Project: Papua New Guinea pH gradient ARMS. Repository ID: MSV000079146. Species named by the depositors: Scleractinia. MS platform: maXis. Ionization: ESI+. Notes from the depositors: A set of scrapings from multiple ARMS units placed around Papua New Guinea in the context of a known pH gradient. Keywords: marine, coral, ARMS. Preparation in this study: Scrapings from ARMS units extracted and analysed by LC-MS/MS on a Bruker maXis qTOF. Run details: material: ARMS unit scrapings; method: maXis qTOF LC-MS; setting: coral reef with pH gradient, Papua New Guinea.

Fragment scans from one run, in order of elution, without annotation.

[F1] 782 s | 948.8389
strong (>30%): 227.027
medium (5-30%): 159.018 228.021 363.039 364.064 431.066 473.068 551.865 609.085 609.099 610.068 635.107 677.090 771.139 810.144 812.011 945.168 946.040

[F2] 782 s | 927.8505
strong (>30%): 227.030
medium (5-30%): 130.027 159.021 228.032 243.009 266.052 271.302 363.053 378.016 431.059 475.116 499.068 617.471 723.080 742.136 840.131 925.074 926.046

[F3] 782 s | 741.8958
strong (>30%): 201.021 227.028 266.052 337.044 431.063
medium (5-30%): 228.035 239.093 295.046 303.215 363.048 402.078 405.050 471.085 473.067 541.074 559.038 567.084 645.354

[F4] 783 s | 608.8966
strong (>30%): 201.020 227.027
medium (5-30%): 91.008 130.031 159.017 243.006 245.001 245.044 266.054 267.068 337.040 363.051 367.031 380.045 381.078 431.062 476.077 546.070

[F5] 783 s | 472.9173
strong (>30%): 135.052 159.016 199.053 201.019 201.052 203.132
medium (5-30%): 130.029 133.012 162.992 200.131 227.032 228.029 232.135 240.047 243.004 267.078 313.183 335.080

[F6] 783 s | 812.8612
strong (>30%): 150.179 159.015 227.028 337.038 363.046 431.068 470.083 473.069 499.067 538.080 541.069 609.094
medium (5-30%): 295.038 471.091 471.130 474.060 516.059 787.096

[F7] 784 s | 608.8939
strong (>30%): 201.019 337.041
medium (5-30%): 202.020 227.028 228.027 243.006 266.054 271.064 277.257 338.044 339.159 363.049 379.029 405.052 431.061 473.061 567.074 584.089

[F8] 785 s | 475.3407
strong (>30%): 108.003 133.028 159.015 201.017 227.026 244.011
medium (5-30%): 135.049 209.940 320.058 321.095 351.188 395.037 427.152 457.363 473.518 473.553 473.674 473.761

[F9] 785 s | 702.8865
strong (>30%): 227.028 363.050
medium (5-30%): 159.017 295.039 431.063 499.070
weak (<5%): 228.030

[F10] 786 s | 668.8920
strong (>30%): 227.027 363.049 431.061
medium (5-30%): 159.019 295.033 432.063 499.073 567.081
weak (<5%): 228.029

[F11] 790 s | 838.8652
strong (>30%): 227.015 363.027 431.035 499.039
medium (5-30%): 159.006 295.021 432.040 567.046 635.053 703.066
weak (<5%): 364.033 433.033

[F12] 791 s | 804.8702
strong (>30%): 227.011
medium (5-30%): 159.006 213.079 242.986 295.020 363.022 431.030 499.043 567.042 635.051 703.056 771.059
weak (<5%): 228.018 258.973 470.049 720.033 773.072

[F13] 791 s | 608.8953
strong (>30%): 201.006
medium (5-30%): 159.006 174.983 227.012 242.989 244.005 311.012 337.020 379.009
weak (<5%): 309.194 338.025

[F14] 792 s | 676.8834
strong (>30%): 159.005 201.006 227.011 337.019
medium (5-30%): 106.981 174.982 229.031 242.989 244.002 295.015 306.972 363.022 379.016 405.025 431.030 442.988 447.017 448.028

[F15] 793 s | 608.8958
strong (>30%): 200.960 226.961
medium (5-30%): 147.075 158.970 201.961 202.962 238.911 242.931 306.903 336.942 362.939 404.928
weak (<5%): 90.979 106.971 143.122 288.942 310.938 366.907

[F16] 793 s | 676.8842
strong (>30%): 200.960 226.960 336.941
medium (5-30%): 130.000 158.969 242.933 243.947 268.938 268.949 294.952 362.944 374.907 404.935 430.930 432.949 446.909 472.920 514.921

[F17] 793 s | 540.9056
strong (>30%): 200.960
medium (5-30%): 106.956 132.966 158.970 160.976 174.942 201.965 202.962 226.960 242.931 242.967 277.149 310.944 336.942 345.144 366.919 418.886 475.343

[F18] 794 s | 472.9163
strong (>30%): 90.991 158.992 159.990 174.982 200.984 203.012 226.989 242.965 267.959 268.872 274.964 288.963 311.996 368.956
medium (5-30%): 156.975 194.960 198.960 471.365

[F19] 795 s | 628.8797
strong (>30%): 288.968
medium (5-30%): 158.990 200.983 220.972 226.990 289.971 398.964 424.969 486.958
weak (<5%): 134.001 212.128 242.956 356.969 420.992 467.978 614.896

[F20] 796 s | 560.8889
strong (>30%): 220.957 288.953
medium (5-30%): 158.980 200.972 216.951 221.961 226.974 242.952 246.970 250.971 289.957 330.954 350.929 358.893 422.927 448.908 470.888 480.892

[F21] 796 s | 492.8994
strong (>30%): 220.956
medium (5-30%): 90.988 158.978 184.092 221.016 221.957 222.945 222.969 224.978 226.972 238.960 244.947 278.926 288.955 289.960 354.922 418.913 431.343

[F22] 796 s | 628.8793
strong (>30%): 288.952
medium (5-30%): 94.023 158.977 204.982 220.956 226.929 226.973 244.966 247.969 278.926 289.964 290.957 335.944 394.910 414.841 424.957 487.918 502.900

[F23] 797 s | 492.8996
strong (>30%): 220.933 288.922
medium (5-30%): 90.978 158.965 194.944 200.941 214.912 222.947 226.946 236.898 273.948 307.858 346.886 350.899 359.883 380.901 384.889 412.863

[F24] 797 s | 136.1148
strong (>30%): 121.087
medium (5-30%): 106.064 107.070 120.078 120.099 122.856 123.037 134.096
weak (<5%): 103.052

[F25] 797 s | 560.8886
strong (>30%): 220.933 288.917
medium (5-30%): 158.964 160.973 200.941 221.935 226.947 262.918 286.262 289.922 290.926 304.914 305.919 350.887 356.917 407.293 408.861 502.790

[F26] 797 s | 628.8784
strong (>30%): 288.922
medium (5-30%): 158.961 220.935 226.948 227.954 272.941 289.930 292.917 300.917 354.864 356.911 424.893 430.860 440.853 486.866 498.146 511.791 618.795

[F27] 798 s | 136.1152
strong (>30%): 120.081 121.088
medium (5-30%): 91.052 93.066 94.059 106.067 109.082 122.094 123.964 134.099 134.133
weak (<5%): 122.039
